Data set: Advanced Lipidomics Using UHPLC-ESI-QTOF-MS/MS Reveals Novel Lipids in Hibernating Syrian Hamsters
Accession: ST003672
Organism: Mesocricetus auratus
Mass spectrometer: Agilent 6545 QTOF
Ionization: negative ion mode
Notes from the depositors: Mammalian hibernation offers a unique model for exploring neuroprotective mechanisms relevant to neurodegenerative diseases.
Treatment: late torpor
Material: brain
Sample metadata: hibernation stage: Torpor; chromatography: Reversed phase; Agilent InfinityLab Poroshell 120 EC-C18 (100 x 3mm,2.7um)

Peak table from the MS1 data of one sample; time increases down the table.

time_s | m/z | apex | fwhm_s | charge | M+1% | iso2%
643 | 170.968 | 7.3e2 | 17 | - | - | -
643 | 832.546 | 3.1e3 | 12 | 1 | 58 | -
643 | 134.894 | 7.1e2 | 36 | - | - | -
644 | 511.016 | 2.6e3 | 58 | - | - | -
644 | 914.549 | 1.6e3 | 10 | 1 | 52 | -
644 | 914.612 | 8.8e2 | 16 | - | - | -
644 | 180.939 | 8.5e2 | 55 | - | - | -
645 | 778.594 | 2.0e3 | 15 | - | - | -
645 | 717.007 | 6.6e2 | 40 | - | - | -
646 | 674.512 | 1.0e3 | 12 | - | - | -
649 | 791.543 | 2.2e3 | 15 | - | - | -
649 | 814.307 | 8.3e2 | 13 | - | - | -
650 | 818.563 | 3.5e3 | 13 | - | - | -
650 | 188.961 | 6.9e2 | 17 | - | - | -
650 | 1021.555 | 1.6e3 | 12 | - | - | -
650 | 872.523 | 6.6e2 | 13 | - | - | -
651 | 896.537 | 7.9e2 | 11 | 1 | 60 | -
651 | 1184.555 | 7.6e2 | 13 | 1 | 69 | -
652 | 869.559 | 1.9e3 | 11 | 1 | 47 | -
652 | 1102.555 | 1.8e3 | 12 | 1 | 56 | -
652 | 650.302 | 1.6e3 | 10 | - | - | -
652 | 859.527 | 1.3e3 | 9 | - | - | -
652 | 628.320 | 1.2e3 | 11 | - | - | -
652 | 710.323 | 1.1e3 | 11 | 1 | 41 | -
652 | 792.326 | 1.0e3 | 10 | 1 | 52 | -
652 | 964.543 | 1.0e3 | 10 | - | - | -
652 | 978.541 | 9.6e2 | 10 | - | - | -
652 | 883.545 | 9.1e2 | 12 | - | - | -
652 | 821.576 | 7.2e2 | 8 | - | - | -
652 | 819.566 | 1.9e3 | 12 | 1 | 35 | -
652 | 499.451 | 1.5e3 | 7 | - | - | -
652 | 895.624 | 1.1e3 | 12 | - | - | -
652 | 102.974 | 9.9e2 | 10 | - | - | -
652 | 842.585 | 7.9e2 | 14 | - | - | -
652 | 1046.546 | 7.8e2 | 10 | 1 | 58 | -
652 | 546.317 | 6.7e2 | 12 | - | - | -
653 | 1020.552 | 2.8e3 | 12 | - | - | -
653 | 732.305 | 1.2e3 | 10 | - | - | -
653 | 832.503 | 9.3e2 | 11 | - | - | -
653 | 568.298 | 9.3e2 | 14 | 1 | 44 | -
654 | 882.541 | 2.2e3 | 12 | - | - | -
654 | 974.621 | 1.1e3 | 11 | - | - | -
654 | 920.503 | 8.2e2 | 11 | - | - | -
655 | 870.621 | 8.4e2 | 14 | 1 | 59 | -
655 | 918.633 | 2.5e3 | 10 | 1 | 51 | 27
656 | 517.297 | 1.3e3 | 25 | - | - | -
656 | 975.623 | 6.9e2 | 11 | - | - | -
656 | 516.301 | 6.5e2 | 23 | - | - | -
657 | 804.555 | 1.0e3 | 11 | 1 | 53 | -
657 | 125.096 | 7.1e2 | 10 | - | - | -
659 | 173.081 | 7.8e2 | 23 | - | - | -
659 | 101.001 | 7.1e2 | 4 | - | - | -
660 | 699.519 | 4.9e3 | 12 | - | - | -
660 | 313.077 | 1.2e3 | 12 | 1 | 28 | -
660 | 884.556 | 7.3e2 | 11 | - | - | -
661 | 223.026 | 3.6e3 | 14 | - | - | -
661 | 239.063 | 2.5e3 | 16 | - | - | -
661 | 730.538 | 9.5e2 | 11 | - | - | -
661 | 1190.278 | 6.9e2 | 9 | 1 | 112 | -
662 | 867.626 | 1.2e3 | 10 | - | - | -
662 | 315.181 | 6.7e2 | 3 | - | - | -
662 | 120.923 | 6.7e2 | 15 | - | - | -
662 | 1022.566 | 1.3e3 | 10 | - | - | -
662 | 165.040 | 1.1e3 | 8 | - | - | -
662 | 224.027 | 9.2e2 | 12 | - | - | -
662 | 240.061 | 7.3e2 | 9 | - | - | -
662 | 708.307 | 6.5e2 | 12 | - | - | -
663 | 858.559 | 5.1e3 | 17 | 1 | 55 | 17
663 | 1028.539 | 1.3e3 | 11 | 1 | 70 | -
663 | 800.559 | 9.0e2 | 11 | - | - | -
663 | 731.541 | 6.5e2 | 9 | - | - | -
663 | 940.562 | 2.6e3 | 18 | 1 | 55 | 17
663 | 906.633 | 1.5e3 | 21 | - | - | -
663 | 946.626 | 9.9e2 | 8 | 1 | 58 | -
663 | 1104.565 | 6.6e2 | 19 | 1 | 59 | -
664 | 119.923 | 2.0e3 | 99 | - | - | -
664 | 1054.644 | 8.6e2 | 8 | 1 | 73 | -
664 | 972.641 | 2.7e3 | 8 | 1 | 64 | 31
664 | 808.527 | 1.1e3 | 7 | - | - | -
664 | 622.270 | 7.3e2 | 9 | - | - | -
664 | 444.261 | 7.2e2 | 23 | - | - | -
665 | 864.534 | 4.4e3 | 10 | 1 | 56 | 19
665 | 805.615 | 2.8e3 | 14 | - | - | -
665 | 946.536 | 2.3e3 | 10 | 1 | 59 | -
665 | 785.508 | 9.0e2 | 8 | - | - | -
665 | 968.616 | 8.8e2 | 14 | 1 | 58 | -
665 | 1023.569 | 7.5e2 | 12 | - | - | -
665 | 158.938 | 9.5e2 | 32 | - | - | -
665 | 102.932 | 9.4e2 | 29 | - | - | -
665 | 102.974 | 8.2e2 | 12 | - | - | -
665 | 1110.540 | 6.8e2 | 9 | 1 | 56 | -
666 | 519.280 | 1.4e3 | 20 | - | - | -
666 | 809.530 | 6.6e2 | 6 | - | - | -
666 | 472.278 | 6.6e2 | 28 | - | - | -
666 | 470.277 | 4.0e3 | 66 | - | - | -
667 | 841.602 | 2.1e3 | 13 | - | - | -
667 | 582.369 | 1.9e3 | 18 | - | - | -
667 | 703.538 | 1.0e3 | 10 | - | - | -
667 | 132.922 | 9.4e2 | 43 | - | - | -
667 | 1004.024 | 6.7e2 | 6 | - | - | -
